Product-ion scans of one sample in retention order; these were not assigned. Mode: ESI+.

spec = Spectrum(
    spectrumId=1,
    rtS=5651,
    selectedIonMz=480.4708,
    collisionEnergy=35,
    msms=[
    (178.8504, 22),
    (236.1408, 21),
    (268.2299, 17),
    (279.0206, 17),
    (351.1738, 21),
    (365.2776, 16),
    (380.2271, 20),
    (392.1060, 15),
    (393.3351, 28),
    (418.4918, 22),
    (420.3515, 29),
    (421.3116, 62),
    (423.1588, 21),
    (434.3543, 35),
    (436.2901, 37),
    (444.7885, 42),
    (462.4315, 100),
    (463.3887, 88)
]
)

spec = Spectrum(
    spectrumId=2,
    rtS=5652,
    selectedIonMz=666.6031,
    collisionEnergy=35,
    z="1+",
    msms=[
    (331.1075, 14),
    (381.1996, 11),
    (393.2714, 25),
    (394.6547, 27),
    (420.3439, 11),
    (495.4438, 10),
    (522.2714, 11),
    (536.4941, 15),
    (589.4286, 17),
    (605.9023, 19),
    (606.6048, 11),
    (609.2964, 14),
    (610.3848, 21),
    (630.7746, 29),
    (631.5220, 12),
    (643.0065, 13),
    (648.4343, 100),
    (649.3751, 48)
]
)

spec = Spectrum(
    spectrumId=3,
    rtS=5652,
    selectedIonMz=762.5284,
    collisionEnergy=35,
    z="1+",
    msms=[
    (288.9014, 38),
    (300.3117, 42),
    (434.5021, 45),
    (495.2726, 39),
    (503.7869, 44),
    (511.5425, 56),
    (529.2307, 87),
    (560.5377, 34),
    (561.3369, 44),
    (576.6823, 34),
    (644.9543, 59),
    (658.4949, 38),
    (688.7700, 41),
    (701.4797, 39),
    (702.6336, 100),
    (727.3177, 44),
    (731.4438, 31),
    (744.1379, 65)
]
)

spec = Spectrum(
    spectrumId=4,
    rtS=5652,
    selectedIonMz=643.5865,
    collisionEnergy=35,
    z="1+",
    msms=[
    (297.0424, 34),
    (355.3741, 24),
    (367.1705, 54),
    (397.0790, 28),
    (419.1779, 37),
    (463.1320, 34),
    (484.5624, 34),
    (512.1516, 26),
    (513.9699, 26),
    (533.2739, 27),
    (548.7545, 37),
    (555.3493, 29),
    (584.5070, 34),
    (595.3135, 36),
    (613.7379, 35),
    (616.8484, 31),
    (626.3350, 100),
    (627.1799, 95)
]
)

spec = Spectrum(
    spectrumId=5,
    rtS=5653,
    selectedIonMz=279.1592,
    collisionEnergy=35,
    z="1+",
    msms=[
    (94.9873, 11),
    (121.0101, 14),
    (121.8659, 6),
    (122.9823, 7),
    (127.0722, 6),
    (144.8868, 6),
    (148.9969, 48),
    (167.0488, 10),
    (173.1716, 7),
    (193.0776, 8),
    (203.1929, 10),
    (209.2090, 6),
    (219.1530, 10),
    (221.1959, 52),
    (235.0295, 35),
    (237.0614, 6),
    (243.2991, 10),
    (261.1607, 100)
]
)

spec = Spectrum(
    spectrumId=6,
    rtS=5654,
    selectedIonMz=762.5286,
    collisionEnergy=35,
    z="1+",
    msms=[
    (291.3265, 46),
    (423.9705, 41),
    (426.4316, 47),
    (457.1720, 81),
    (459.3351, 82),
    (481.4992, 43),
    (516.3439, 96),
    (571.4451, 52),
    (576.5565, 42),
    (605.3593, 47),
    (627.3476, 94),
    (629.9871, 39),
    (673.8831, 58),
    (674.6108, 42),
    (688.5861, 34),
    (697.3731, 36),
    (700.6567, 100),
    (714.9198, 34)
]
)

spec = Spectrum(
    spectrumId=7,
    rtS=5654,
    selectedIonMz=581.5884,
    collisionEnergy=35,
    msms=[
    (235.0334, 15),
    (293.2377, 17),
    (296.0503, 18),
    (321.2150, 18),
    (325.1533, 16),
    (353.1656, 16),
    (409.2267, 23),
    (419.5065, 22),
    (423.3768, 26),
    (437.4275, 20),
    (479.3832, 19),
    (493.4000, 33),
    (507.5090, 31),
    (521.4709, 52),
    (523.3475, 20),
    (535.1791, 27),
    (563.3514, 100),
    (572.4425, 19)
]
)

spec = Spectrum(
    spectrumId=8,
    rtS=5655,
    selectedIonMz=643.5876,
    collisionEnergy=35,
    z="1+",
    msms=[
    (322.9365, 19),
    (357.2480, 17),
    (384.3986, 18),
    (395.2745, 18),
    (403.4462, 29),
    (411.0938, 22),
    (437.2845, 20),
    (486.5237, 16),
    (530.9246, 17),
    (549.4556, 23),
    (591.3121, 23),
    (594.9855, 20),
    (598.1404, 49),
    (600.0545, 15),
    (608.8417, 60),
    (613.1517, 20),
    (626.4310, 100),
    (627.3471, 56)
]
)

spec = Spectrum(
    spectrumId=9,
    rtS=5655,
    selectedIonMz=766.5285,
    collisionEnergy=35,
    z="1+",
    msms=[
    (265.3082, 2),
    (279.0825, 4),
    (291.3295, 17),
    (353.0742, 4),
    (391.3886, 5),
    (395.2259, 2),
    (491.2225, 3),
    (592.2244, 2),
    (605.8066, 3),
    (623.3337, 6),
    (661.2161, 8),
    (664.4213, 3),
    (693.7784, 3),
    (705.6371, 2),
    (706.4699, 4),
    (712.2141, 3),
    (748.4838, 19),
    (749.2882, 100)
]
)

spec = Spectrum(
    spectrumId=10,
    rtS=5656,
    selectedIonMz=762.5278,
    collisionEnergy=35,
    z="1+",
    msms=[
    (243.0751, 79),
    (265.1357, 47),
    (323.0200, 42),
    (337.4170, 64),
    (417.1545, 65),
    (457.3127, 100),
    (460.5173, 70),
    (480.6808, 65),
    (570.6457, 90),
    (617.4713, 45),
    (674.6729, 49),
    (684.0043, 61),
    (706.3937, 43),
    (726.4612, 58),
    (732.9874, 57),
    (743.9666, 82),
    (744.8148, 94),
    (745.5876, 51)
]
)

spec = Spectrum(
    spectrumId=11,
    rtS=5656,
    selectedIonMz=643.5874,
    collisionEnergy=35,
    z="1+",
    msms=[
    (235.1351, 28),
    (377.1068, 28),
    (425.3709, 36),
    (437.9459, 21),
    (456.4944, 23),
    (470.4050, 21),
    (494.2929, 24),
    (509.0723, 22),
    (525.8280, 20),
    (566.3360, 22),
    (584.5980, 27),
    (595.1365, 25),
    (599.9002, 22),
    (608.9816, 100),
    (611.8984, 29),
    (626.4023, 85),
    (627.0811, 33),
    (627.7295, 43)
]
)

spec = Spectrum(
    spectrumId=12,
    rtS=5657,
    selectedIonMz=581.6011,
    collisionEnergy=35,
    msms=[
    (325.3125, 13),
    (335.3327, 14),
    (337.3483, 21),
    (349.3171, 12),
    (363.2808, 12),
    (365.1135, 13),
    (393.3028, 30),
    (409.2199, 16),
    (451.3580, 32),
    (464.4847, 14),
    (493.1783, 28),
    (521.3516, 43),
    (523.3012, 22),
    (527.2110, 15),
    (535.4875, 12),
    (546.6276, 14),
    (550.8055, 20),
    (563.3548, 100)
]
)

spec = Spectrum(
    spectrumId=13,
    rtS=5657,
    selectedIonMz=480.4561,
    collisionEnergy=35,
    msms=[
    (151.1263, 8),
    (278.3268, 8),
    (291.1255, 10),
    (293.2715, 17),
    (309.1666, 8),
    (350.2787, 8),
    (364.3603, 16),
    (366.3460, 9),
    (379.1939, 14),
    (408.6507, 12),
    (417.9067, 9),
    (419.3404, 11),
    (420.3576, 21),
    (422.3006, 25),
    (444.4577, 18),
    (449.4836, 11),
    (462.2701, 100),
    (463.3064, 27)
]
)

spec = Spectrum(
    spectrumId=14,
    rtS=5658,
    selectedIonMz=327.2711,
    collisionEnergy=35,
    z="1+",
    msms=[
    (111.0594, 2),
    (128.9440, 2),
    (130.1452, 3),
    (143.0564, 5),
    (144.0822, 5),
    (200.0311, 1),
    (213.0605, 4),
    (214.1185, 2),
    (227.1824, 2),
    (228.1141, 6),
    (249.1931, 2),
    (250.2023, 6),
    (282.2957, 6),
    (287.0810, 2),
    (292.3409, 3),
    (297.2129, 2),
    (310.1849, 100),
    (311.1877, 2)
]
)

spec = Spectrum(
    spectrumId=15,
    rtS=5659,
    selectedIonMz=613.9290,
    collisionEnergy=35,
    msms=[
    (267.0620, 17),
    (271.1237, 22),
    (365.3148, 17),
    (381.3602, 16),
    (383.1421, 20),
    (411.3234, 18),
    (425.4248, 30),
    (441.1758, 16),
    (455.3880, 25),
    (467.3796, 21),
    (483.3358, 29),
    (539.2468, 27),
    (553.1725, 29),
    (554.8652, 16),
    (570.3036, 17),
    (583.3028, 31),
    (595.3307, 100),
    (596.3198, 67)
]
)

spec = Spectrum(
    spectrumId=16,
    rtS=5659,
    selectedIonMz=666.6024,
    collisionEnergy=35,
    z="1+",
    msms=[
    (365.3011, 28),
    (373.3466, 36),
    (381.1971, 49),
    (395.3357, 26),
    (397.1852, 25),
    (431.2372, 30),
    (437.4052, 26),
    (439.4299, 23),
    (507.3609, 27),
    (509.2525, 32),
    (535.4509, 29),
    (547.3782, 22),
    (579.4091, 28),
    (593.0464, 22),
    (607.5439, 73),
    (621.5037, 26),
    (631.3391, 29),
    (649.5046, 100)
]
)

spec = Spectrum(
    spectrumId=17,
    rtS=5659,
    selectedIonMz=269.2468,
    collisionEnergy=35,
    msms=[
    (80.9147, 4),
    (95.0059, 10),
    (109.0186, 44),
    (123.0466, 31),
    (127.1166, 38),
    (137.1048, 41),
    (149.1453, 7),
    (163.1640, 24),
    (177.1280, 15),
    (181.1411, 5),
    (185.1183, 4),
    (191.1950, 20),
    (207.0748, 8),
    (213.1722, 7),
    (225.1308, 6),
    (226.9572, 4),
    (233.1968, 100),
    (251.1555, 65)
]
)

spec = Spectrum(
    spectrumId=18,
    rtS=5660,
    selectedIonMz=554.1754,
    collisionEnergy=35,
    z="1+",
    msms=[
    (277.1808, 14),
    (295.3538, 14),
    (309.2986, 19),
    (335.3323, 23),
    (338.2416, 17),
    (365.2355, 20),
    (366.1957, 14),
    (421.4508, 31),
    (423.3557, 22),
    (449.2845, 16),
    (465.4486, 27),
    (474.9544, 29),
    (493.4131, 41),
    (494.4211, 42),
    (518.4682, 14),
    (535.3666, 100),
    (536.3998, 42),
    (537.3442, 17)
]
)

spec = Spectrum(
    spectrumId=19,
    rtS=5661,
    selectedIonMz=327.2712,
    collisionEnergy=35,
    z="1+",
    msms=[
    (97.0285, 1),
    (109.0798, 1),
    (111.0744, 2),
    (129.0556, 3),
    (129.9914, 2),
    (143.0915, 4),
    (144.1026, 2),
    (214.1413, 6),
    (228.1469, 6),
    (249.2560, 3),
    (250.2357, 4),
    (254.1687, 1),
    (292.3097, 8),
    (297.2377, 4),
    (300.0844, 2),
    (310.1838, 100),
    (311.2018, 4),
    (318.6846, 2)
]
)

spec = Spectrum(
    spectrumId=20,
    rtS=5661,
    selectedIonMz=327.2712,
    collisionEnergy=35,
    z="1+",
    msms=[
    (131.0760, 3),
    (137.0571, 5),
    (171.0885, 4),
    (174.8322, 3),
    (181.0480, 5),
    (182.9644, 5),
    (212.9688, 3),
    (215.1489, 3),
    (229.2383, 3),
    (249.2765, 3),
    (250.9751, 7),
    (252.9076, 18),
    (255.1695, 10),
    (273.0402, 3),
    (283.2840, 9),
    (298.1057, 7),
    (309.1096, 5),
    (311.1718, 100)
]
)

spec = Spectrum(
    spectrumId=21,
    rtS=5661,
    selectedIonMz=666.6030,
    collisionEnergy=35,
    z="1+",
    msms=[
    (194.9858, 13),
    (251.1096, 13),
    (265.2097, 13),
    (355.2373, 14),
    (397.1562, 15),
    (401.1248, 13),
    (442.0310, 11),
    (451.0666, 11),
    (459.4192, 14),
    (537.1797, 12),
    (568.5991, 11),
    (579.3903, 33),
    (621.1827, 11),
    (621.8226, 11),
    (623.5272, 14),
    (631.4196, 27),
    (649.3063, 100),
    (650.3727, 45)
]
)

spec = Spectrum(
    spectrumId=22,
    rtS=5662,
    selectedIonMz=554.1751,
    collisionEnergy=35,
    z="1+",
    msms=[
    (206.9286, 21),
    (237.0426, 18),
    (277.1125, 18),
    (309.1546, 18),
    (349.1804, 21),
    (365.3728, 30),
    (371.1386, 21),
    (379.2842, 18),
    (381.3084, 37),
    (409.3528, 19),
    (439.2905, 19),
    (465.4496, 28),
    (474.9937, 17),
    (493.1865, 56),
    (509.3376, 17),
    (519.2212, 21),
    (535.5309, 100),
    (544.7557, 20)
]
)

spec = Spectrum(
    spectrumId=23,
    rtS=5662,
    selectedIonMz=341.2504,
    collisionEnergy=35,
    msms=[
    (121.0406, 3),
    (135.0859, 3),
    (142.9659, 4),
    (158.9736, 4),
    (168.8973, 4),
    (173.0260, 9),
    (181.0938, 4),
    (183.0940, 4),
    (193.1352, 3),
    (197.1319, 7),
    (209.0804, 8),
    (211.0038, 3),
    (223.1335, 6),
    (247.2123, 3),
    (253.0118, 5),
    (283.1019, 3),
    (305.2007, 12),
    (323.1898, 100)
]
)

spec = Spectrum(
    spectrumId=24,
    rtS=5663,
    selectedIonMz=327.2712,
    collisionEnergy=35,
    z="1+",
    msms=[
    (137.0844, 4),
    (165.0767, 3),
    (174.9029, 4),
    (180.9914, 4),
    (182.8997, 5),
    (215.0706, 4),
    (228.8931, 3),
    (237.0708, 3),
    (249.3025, 3),
    (250.8961, 6),
    (252.9887, 17),
    (255.0613, 8),
    (283.2190, 6),
    (293.0418, 6),
    (297.3464, 7),
    (298.2635, 5),
    (311.2498, 100),
    (312.2914, 3)
]
)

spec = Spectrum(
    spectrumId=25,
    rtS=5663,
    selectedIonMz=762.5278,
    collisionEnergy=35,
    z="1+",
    msms=[
    (233.2499, 16),
    (383.3934, 37),
    (417.0306, 24),
    (491.3315, 24),
    (519.3378, 42),
    (521.8628, 20),
    (541.3586, 18),
    (546.5934, 18),
    (572.8159, 24),
    (590.4572, 20),
    (593.7317, 16),
    (617.4581, 26),
    (635.3997, 24),
    (703.5006, 48),
    (704.9249, 23),
    (726.4623, 18),
    (729.3596, 17),
    (745.6214, 100)
]
)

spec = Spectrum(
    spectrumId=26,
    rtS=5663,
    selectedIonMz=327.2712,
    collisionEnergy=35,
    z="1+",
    msms=[
    (129.0194, 4),
    (129.9457, 2),
    (130.9253, 2),
    (142.9833, 2),
    (155.0442, 2),
    (170.0803, 2),
    (172.1018, 2),
    (213.2671, 2),
    (214.1360, 4),
    (226.9212, 2),
    (228.2325, 4),
    (249.1584, 2),
    (250.2658, 7),
    (292.2672, 3),
    (297.0418, 5),
    (300.2456, 2),
    (310.1675, 100),
    (311.0491, 4)
]
)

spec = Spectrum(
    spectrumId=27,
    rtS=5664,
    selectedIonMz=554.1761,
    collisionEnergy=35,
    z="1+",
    msms=[
    (239.1545, 19),
    (255.0729, 19),
    (267.1249, 29),
    (365.2057, 23),
    (370.9822, 27),
    (380.2893, 19),
    (433.2944, 21),
    (465.4142, 29),
    (479.3854, 36),
    (493.3815, 35),
    (495.3762, 31),
    (496.9052, 27),
    (505.1342, 24),
    (517.7057, 20),
    (521.7640, 25),
    (535.2688, 100),
    (536.4195, 75),
    (537.4863, 33)
]
)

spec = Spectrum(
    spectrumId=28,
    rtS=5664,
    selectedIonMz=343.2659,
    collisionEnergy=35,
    msms=[
    (108.9386, 3),
    (110.9935, 2),
    (123.0911, 5),
    (188.9627, 2),
    (211.1129, 2),
    (239.1087, 2),
    (247.1268, 2),
    (255.1726, 6),
    (282.9976, 2),
    (294.1749, 2),
    (297.2933, 2),
    (300.8888, 3),
    (301.7993, 2),
    (307.1987, 9),
    (311.1662, 2),
    (324.1870, 4),
    (325.2507, 100),
    (326.1099, 2)
]
)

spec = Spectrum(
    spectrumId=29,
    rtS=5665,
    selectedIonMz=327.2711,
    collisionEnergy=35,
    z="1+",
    msms=[
    (108.9680, 2),
    (123.0457, 3),
    (145.1034, 3),
    (181.0385, 6),
    (182.8440, 7),
    (197.0619, 3),
    (212.9209, 2),
    (237.2424, 2),
    (251.0634, 9),
    (252.9398, 25),
    (255.0789, 14),
    (269.1645, 4),
    (271.2368, 4),
    (283.2013, 4),
    (297.3038, 6),
    (298.2386, 2),
    (311.2142, 100),
    (312.3300, 5)
]
)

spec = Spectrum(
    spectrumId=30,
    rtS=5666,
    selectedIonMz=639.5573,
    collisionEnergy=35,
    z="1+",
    msms=[
    (219.1496, 14),
    (369.3253, 22),
    (371.2908, 32),
    (373.0519, 15),
    (387.2463, 14),
    (389.2909, 100),
    (407.1832, 32),
    (429.9978, 26),
    (435.2916, 14),
    (465.5079, 17),
    (481.3745, 18),
    (509.3283, 18),
    (533.0693, 16),
    (567.5060, 22),
    (579.3124, 36),
    (611.3996, 35),
    (621.4399, 96),
    (622.4927, 16)
]
)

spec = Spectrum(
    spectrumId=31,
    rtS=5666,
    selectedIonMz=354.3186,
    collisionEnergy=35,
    msms=[
    (236.1627, 1),
    (267.0800, 1),
    (268.1917, 1),
    (278.2835, 2),
    (295.3391, 8),
    (296.2527, 2),
    (313.2418, 100),
    (318.3089, 4),
    (330.9644, 35),
    (336.2943, 82),
    (337.1494, 3)
]
)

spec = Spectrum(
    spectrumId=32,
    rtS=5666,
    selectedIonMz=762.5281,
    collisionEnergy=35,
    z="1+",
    msms=[
    (295.3447, 80),
    (355.4204, 69),
    (417.3120, 71),
    (435.2272, 57),
    (491.2042, 100),
    (547.3535, 63),
    (565.4391, 48),
    (603.9285, 62),
    (631.4968, 57),
    (675.1728, 71),
    (689.3611, 71),
    (707.6925, 79),
    (715.6703, 55),
    (717.5980, 44),
    (719.7021, 65),
    (731.5516, 66),
    (745.1085, 57),
    (745.7797, 52)
]
)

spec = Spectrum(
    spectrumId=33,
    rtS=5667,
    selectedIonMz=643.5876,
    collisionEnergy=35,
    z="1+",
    msms=[
    (207.1429, 48),
    (266.8391, 59),
    (323.2372, 40),
    (325.1529, 54),
    (329.4006, 54),
    (348.7221, 43),
    (453.5304, 39),
    (473.3873, 40),
    (497.2778, 53),
    (509.6526, 51),
    (541.9056, 54),
    (583.5928, 97),
    (585.4858, 68),
    (599.4933, 49),
    (604.1669, 49),
    (609.4523, 50),
    (624.7276, 50),
    (625.8209, 100)
]
)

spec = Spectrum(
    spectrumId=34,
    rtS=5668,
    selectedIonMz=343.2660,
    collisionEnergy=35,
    msms=[
    (123.0076, 2),
    (137.0054, 2),
    (160.9161, 3),
    (175.1799, 1),
    (183.0256, 1),
    (197.2204, 1),
    (211.0945, 3),
    (255.0788, 6),
    (273.1299, 1),
    (281.2621, 2),
    (283.2299, 2),
    (295.1209, 2),
    (297.0690, 5),
    (298.0218, 2),
    (298.9584, 2),
    (307.3798, 5),
    (325.2240, 100),
    (325.9224, 3)
]
)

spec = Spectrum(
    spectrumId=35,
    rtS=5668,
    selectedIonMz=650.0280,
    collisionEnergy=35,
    msms=[
    (249.2278, 22),
    (361.3660, 16),
    (421.0834, 20),
    (434.4101, 15),
    (475.4342, 17),
    (477.4678, 29),
    (513.3705, 14),
    (533.2076, 15),
    (560.8608, 24),
    (561.6381, 15),
    (587.7083, 32),
    (589.4850, 19),
    (590.5314, 17),
    (594.6092, 15),
    (596.3462, 27),
    (603.5293, 27),
    (631.5795, 100),
    (632.4627, 31)
]
)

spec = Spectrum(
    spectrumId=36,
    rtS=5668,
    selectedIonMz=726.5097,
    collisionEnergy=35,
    msms=[
    (347.2593, 24),
    (371.4465, 15),
    (397.3774, 16),
    (451.3666, 20),
    (463.5471, 16),
    (502.5088, 18),
    (594.2421, 20),
    (597.6227, 100),
    (610.5238, 16),
    (637.2592, 36),
    (638.2891, 23),
    (641.4254, 26),
    (647.2474, 21),
    (655.6743, 18),
    (694.9299, 15),
    (698.0533, 19),
    (708.3864, 50),
    (709.4521, 45)
]
)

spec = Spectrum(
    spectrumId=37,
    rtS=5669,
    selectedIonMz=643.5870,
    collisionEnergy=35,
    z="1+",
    msms=[
    (237.0794, 22),
    (267.2414, 23),
    (309.1522, 36),
    (311.2253, 24),
    (315.2774, 26),
    (361.2377, 23),
    (385.2684, 20),
    (457.3879, 35),
    (513.1523, 26),
    (539.5081, 24),
    (568.6661, 20),
    (583.2345, 21),
    (585.2163, 35),
    (597.7087, 29),
    (599.2170, 24),
    (607.2670, 36),
    (625.3409, 100),
    (626.3252, 29)
]
)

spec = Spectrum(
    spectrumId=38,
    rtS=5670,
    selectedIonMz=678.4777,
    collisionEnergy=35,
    msms=[
    (235.2010, 2),
    (291.2529, 8),
    (309.1990, 5),
    (335.0834, 3),
    (397.2393, 2),
    (457.5163, 1),
    (467.1580, 4),
    (506.3533, 2),
    (527.2835, 2),
    (534.9182, 5),
    (558.3671, 2),
    (572.9741, 5),
    (573.9741, 2),
    (587.6919, 2),
    (617.4727, 3),
    (660.0729, 15),
    (661.1957, 100),
    (661.9510, 2)
]
)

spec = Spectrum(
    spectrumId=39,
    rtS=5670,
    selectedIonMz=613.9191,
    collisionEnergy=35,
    msms=[
    (309.1373, 31),
    (317.2635, 24),
    (325.1738, 27),
    (351.4005, 92),
    (377.3645, 24),
    (425.3751, 61),
    (429.0920, 28),
    (440.9818, 36),
    (455.1756, 29),
    (497.4059, 25),
    (523.3126, 35),
    (539.4514, 43),
    (546.8029, 27),
    (553.3754, 60),
    (577.3901, 32),
    (579.6818, 25),
    (595.3226, 69),
    (596.3653, 100)
]
)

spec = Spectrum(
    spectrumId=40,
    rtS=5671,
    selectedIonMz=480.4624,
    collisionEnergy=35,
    msms=[
    (251.1822, 15),
    (263.2711, 18),
    (278.0490, 17),
    (312.3558, 19),
    (326.2526, 18),
    (342.8681, 15),
    (355.3268, 22),
    (366.2083, 30),
    (392.8238, 43),
    (393.6659, 25),
    (413.2160, 32),
    (419.3758, 36),
    (420.3339, 20),
    (422.2553, 32),
    (423.3224, 30),
    (434.1844, 31),
    (462.1820, 100),
    (464.5110, 18)
]
)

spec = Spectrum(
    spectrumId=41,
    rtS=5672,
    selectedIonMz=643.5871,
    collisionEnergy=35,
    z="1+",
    msms=[
    (222.9375, 31),
    (251.1700, 12),
    (323.0210, 14),
    (374.0266, 16),
    (381.2682, 20),
    (397.3038, 18),
    (471.2266, 18),
    (479.5095, 18),
    (529.2964, 27),
    (552.9683, 19),
    (555.6082, 23),
    (568.9078, 21),
    (583.4410, 26),
    (602.6208, 22),
    (606.9980, 14),
    (609.1120, 13),
    (625.4896, 100),
    (626.3424, 29)
]
)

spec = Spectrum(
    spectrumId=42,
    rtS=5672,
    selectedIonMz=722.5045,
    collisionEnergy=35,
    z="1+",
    msms=[
    (229.0237, 2),
    (291.2352, 6),
    (309.1397, 4),
    (335.2412, 4),
    (353.0541, 4),
    (408.4323, 2),
    (452.9821, 2),
    (465.3735, 5),
    (490.6634, 2),
    (504.0066, 2),
    (508.4698, 3),
    (535.3766, 2),
    (579.5718, 3),
    (634.6507, 3),
    (678.6961, 3),
    (687.2303, 3),
    (704.6375, 16),
    (705.3260, 100)
]
)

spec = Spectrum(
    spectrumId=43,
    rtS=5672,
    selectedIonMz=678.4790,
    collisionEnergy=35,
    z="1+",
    msms=[
    (235.1843, 2),
    (265.3054, 2),
    (283.1330, 2),
    (291.3055, 10),
    (334.8504, 3),
    (378.4149, 3),
    (379.4321, 2),
    (382.2926, 3),
    (441.1852, 3),
    (445.1926, 2),
    (482.1752, 2),
    (529.2240, 2),
    (534.9066, 3),
    (573.6448, 3),
    (617.2752, 3),
    (622.4471, 2),
    (642.5298, 2),
    (661.1516, 100)
]
)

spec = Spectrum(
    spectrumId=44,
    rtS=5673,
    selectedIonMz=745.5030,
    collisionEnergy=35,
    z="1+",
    msms=[
    (334.9399, 9),
    (365.3784, 13),
    (395.0248, 11),
    (426.3995, 10),
    (521.4642, 15),
    (557.2321, 16),
    (573.2560, 21),
    (598.4114, 11),
    (655.4758, 17),
    (671.2354, 11),
    (683.4071, 11),
    (685.2760, 24),
    (687.4366, 29),
    (692.5292, 10),
    (709.4595, 10),
    (711.5699, 17),
    (717.6424, 12),
    (727.2501, 100)
]
)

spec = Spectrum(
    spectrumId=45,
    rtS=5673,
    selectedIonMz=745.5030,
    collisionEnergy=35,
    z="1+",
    msms=[
    (352.9728, 16),
    (359.3445, 12),
    (385.0791, 19),
    (420.4666, 21),
    (435.4216, 18),
    (471.9858, 20),
    (517.9351, 26),
    (531.3380, 22),
    (553.2772, 12),
    (598.3920, 31),
    (602.3163, 20),
    (664.2529, 12),
    (684.6307, 12),
    (686.8659, 44),
    (710.5222, 15),
    (727.4095, 25),
    (728.4013, 100),
    (729.4164, 32)
]
)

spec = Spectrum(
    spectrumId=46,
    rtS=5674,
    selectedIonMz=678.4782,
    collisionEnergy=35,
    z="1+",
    msms=[
    (291.2297, 11),
    (309.0754, 2),
    (335.3634, 3),
    (353.0923, 2),
    (379.2211, 2),
    (397.4061, 2),
    (411.2750, 2),
    (472.3977, 2),
    (518.9476, 2),
    (535.0322, 3),
    (573.1063, 3),
    (616.2385, 2),
    (617.3765, 4),
    (618.5690, 4),
    (625.3924, 1),
    (649.4318, 2),
    (659.6738, 2),
    (661.1700, 100)
]
)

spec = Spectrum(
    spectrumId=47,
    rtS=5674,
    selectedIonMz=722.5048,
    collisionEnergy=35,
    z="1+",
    msms=[
    (265.1713, 2),
    (279.1442, 5),
    (290.6961, 2),
    (309.2794, 6),
    (317.2354, 5),
    (335.1142, 5),
    (347.4187, 3),
    (469.4631, 4),
    (590.4352, 6),
    (599.2176, 3),
    (634.5126, 6),
    (643.2355, 5),
    (647.8008, 3),
    (660.8200, 10),
    (662.5230, 4),
    (663.6031, 5),
    (704.5915, 27),
    (705.2899, 100)
]
)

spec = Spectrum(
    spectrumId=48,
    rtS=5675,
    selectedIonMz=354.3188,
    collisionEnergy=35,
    msms=[
    (128.9559, 2),
    (142.9292, 1),
    (253.2426, 1),
    (299.3215, 1),
    (308.0069, 2),
    (313.3149, 95),
    (331.1152, 42),
    (336.3319, 100),
    (338.0801, 1)
]
)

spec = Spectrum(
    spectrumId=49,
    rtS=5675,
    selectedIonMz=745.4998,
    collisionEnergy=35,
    msms=[
    (293.3356, 17),
    (309.1835, 17),
    (339.4081, 16),
    (345.3061, 18),
    (409.1356, 15),
    (453.4787, 18),
    (483.1479, 16),
    (543.4225, 16),
    (557.5344, 18),
    (569.5279, 26),
    (573.2341, 30),
    (657.5009, 24),
    (685.5482, 45),
    (686.9769, 40),
    (696.9274, 20),
    (711.8271, 32),
    (726.8489, 100),
    (727.6724, 52)
]
)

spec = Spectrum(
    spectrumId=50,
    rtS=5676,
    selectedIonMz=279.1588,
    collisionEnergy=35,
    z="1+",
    msms=[
    (94.9457, 4),
    (121.0566, 4),
    (122.9841, 3),
    (124.0932, 3),
    (149.0545, 30),
    (152.1075, 3),
    (163.1162, 3),
    (165.1817, 4),
    (177.1639, 3),
    (193.0073, 3),
    (204.7878, 100),
    (219.1936, 3),
    (221.1205, 12),
    (223.1679, 4),
    (233.2829, 3),
    (243.2138, 3),
    (261.3132, 25),
    (262.9447, 4)
]
)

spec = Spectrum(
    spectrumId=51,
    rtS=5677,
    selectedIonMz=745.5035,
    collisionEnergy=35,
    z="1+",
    msms=[
    (253.0071, 23),
    (333.9608, 21),
    (357.1680, 29),
    (390.9802, 48),
    (481.6581, 18),
    (501.4483, 27),
    (511.2662, 22),
    (571.2236, 35),
    (573.5499, 65),
    (654.9222, 23),
    (657.3974, 31),
    (685.3987, 100),
    (687.4184, 58),
    (699.5700, 20),
    (709.1474, 45),
    (709.9332, 23),
    (726.8199, 63),
    (727.9611, 60)
]
)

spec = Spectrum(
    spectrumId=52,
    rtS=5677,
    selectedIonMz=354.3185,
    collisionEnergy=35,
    msms=[
    (111.0320, 2),
    (128.9108, 6),
    (131.1199, 1),
    (181.9642, 1),
    (222.2054, 1),
    (264.9386, 1),
    (266.1946, 2),
    (266.9108, 1),
    (295.3047, 6),
    (296.3355, 1),
    (308.3719, 2),
    (310.3113, 2),
    (313.2633, 100),
    (318.3544, 3),
    (331.1142, 40),
    (336.2369, 68),
    (337.2996, 4),
    (352.8061, 1)
]
)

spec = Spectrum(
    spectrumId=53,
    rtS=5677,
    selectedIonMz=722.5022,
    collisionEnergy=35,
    msms=[
    (206.9717, 4),
    (265.1320, 8),
    (289.3214, 3),
    (334.9531, 4),
    (396.9084, 5),
    (519.9927, 6),
    (521.5908, 3),
    (534.0999, 3),
    (536.3314, 4),
    (550.4811, 6),
    (574.4272, 4),
    (617.3243, 8),
    (634.5471, 5),
    (661.1514, 6),
    (662.5935, 3),
    (703.5060, 4),
    (704.7109, 10),
    (705.3337, 100)
]
)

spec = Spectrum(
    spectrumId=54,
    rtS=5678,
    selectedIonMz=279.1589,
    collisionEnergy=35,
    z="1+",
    msms=[
    (92.9404, 3),
    (94.9769, 3),
    (135.0704, 2),
    (145.0374, 3),
    (148.9818, 26),
    (163.1324, 2),
    (167.1403, 3),
    (173.1405, 3),
    (191.0378, 3),
    (202.7677, 2),
    (204.1278, 5),
    (204.8600, 100),
    (219.1617, 4),
    (221.1387, 16),
    (235.2848, 3),
    (236.2195, 3),
    (261.2072, 11),
    (262.8910, 3)
]
)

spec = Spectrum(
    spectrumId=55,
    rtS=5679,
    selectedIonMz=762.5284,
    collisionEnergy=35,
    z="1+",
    msms=[
    (246.1789, 13),
    (420.9630, 14),
    (425.4097, 12),
    (470.3337, 38),
    (491.4276, 38),
    (532.8779, 15),
    (536.0932, 24),
    (564.2807, 17),
    (574.1629, 24),
    (600.2301, 13),
    (602.1047, 14),
    (662.4640, 21),
    (674.3656, 52),
    (688.4159, 16),
    (702.7196, 19),
    (727.2412, 12),
    (744.0130, 100),
    (744.9570, 19)
]
)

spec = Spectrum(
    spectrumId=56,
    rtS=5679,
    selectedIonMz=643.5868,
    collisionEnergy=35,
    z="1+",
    msms=[
    (207.1568, 18),
    (253.0556, 16),
    (294.0624, 21),
    (336.9990, 33),
    (348.2030, 19),
    (365.3612, 18),
    (422.4518, 20),
    (456.4878, 17),
    (512.4399, 22),
    (584.3058, 28),
    (591.2690, 19),
    (595.3219, 19),
    (603.6559, 18),
    (608.7020, 26),
    (609.4067, 18),
    (620.2978, 24),
    (626.5372, 100),
    (627.2122, 94)
]
)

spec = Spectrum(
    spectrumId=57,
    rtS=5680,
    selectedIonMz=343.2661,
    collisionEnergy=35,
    msms=[
    (111.0094, 3),
    (136.9523, 3),
    (161.0597, 2),
    (180.9749, 2),
    (193.2013, 3),
    (197.0383, 3),
    (211.0522, 2),
    (247.1454, 2),
    (249.2032, 4),
    (255.1542, 6),
    (283.0338, 2),
    (298.3129, 4),
    (300.9787, 2),
    (307.1285, 11),
    (308.1664, 2),
    (311.0532, 3),
    (325.2750, 100),
    (326.3344, 5)
]
)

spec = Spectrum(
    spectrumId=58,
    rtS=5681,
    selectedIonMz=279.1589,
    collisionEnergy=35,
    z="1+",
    msms=[
    (94.9637, 3),
    (109.0596, 5),
    (110.0194, 4),
    (123.0595, 3),
    (123.8803, 5),
    (137.0986, 4),
    (149.0160, 28),
    (181.1840, 3),
    (201.0873, 2),
    (205.0474, 100),
    (219.2078, 4),
    (221.2526, 11),
    (223.0204, 2),
    (235.0852, 5),
    (237.2806, 2),
    (243.2768, 9),
    (251.2734, 2),
    (261.2872, 16)
]
)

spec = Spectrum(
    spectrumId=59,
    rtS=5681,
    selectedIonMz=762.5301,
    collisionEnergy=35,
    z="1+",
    msms=[
    (293.1094, 77),
    (332.0814, 37),
    (365.2554, 57),
    (399.3245, 39),
    (432.4427, 40),
    (457.2344, 79),
    (498.6981, 40),
    (532.2994, 37),
    (584.1541, 70),
    (589.6636, 75),
    (616.4494, 44),
    (632.4601, 84),
    (637.2598, 45),
    (646.6097, 54),
    (688.4249, 65),
    (702.8244, 79),
    (726.9458, 100),
    (744.6409, 93)
]
)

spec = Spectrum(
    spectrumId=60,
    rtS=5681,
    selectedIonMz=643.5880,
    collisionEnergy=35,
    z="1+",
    msms=[
    (209.1247, 13),
    (214.9091, 22),
    (333.9602, 13),
    (365.3139, 19),
    (463.2023, 18),
    (470.5035, 13),
    (483.1724, 19),
    (507.8112, 17),
    (527.3839, 9),
    (541.6658, 9),
    (557.2473, 13),
    (570.7226, 9),
    (597.4310, 9),
    (601.6634, 24),
    (603.6722, 11),
    (609.5066, 40),
    (626.2079, 35),
    (627.2162, 100)
]
)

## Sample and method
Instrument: LTQ-FT (Thermo Fisher Scientific)
This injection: blank injection
Study: LC-MS analysis of parsley
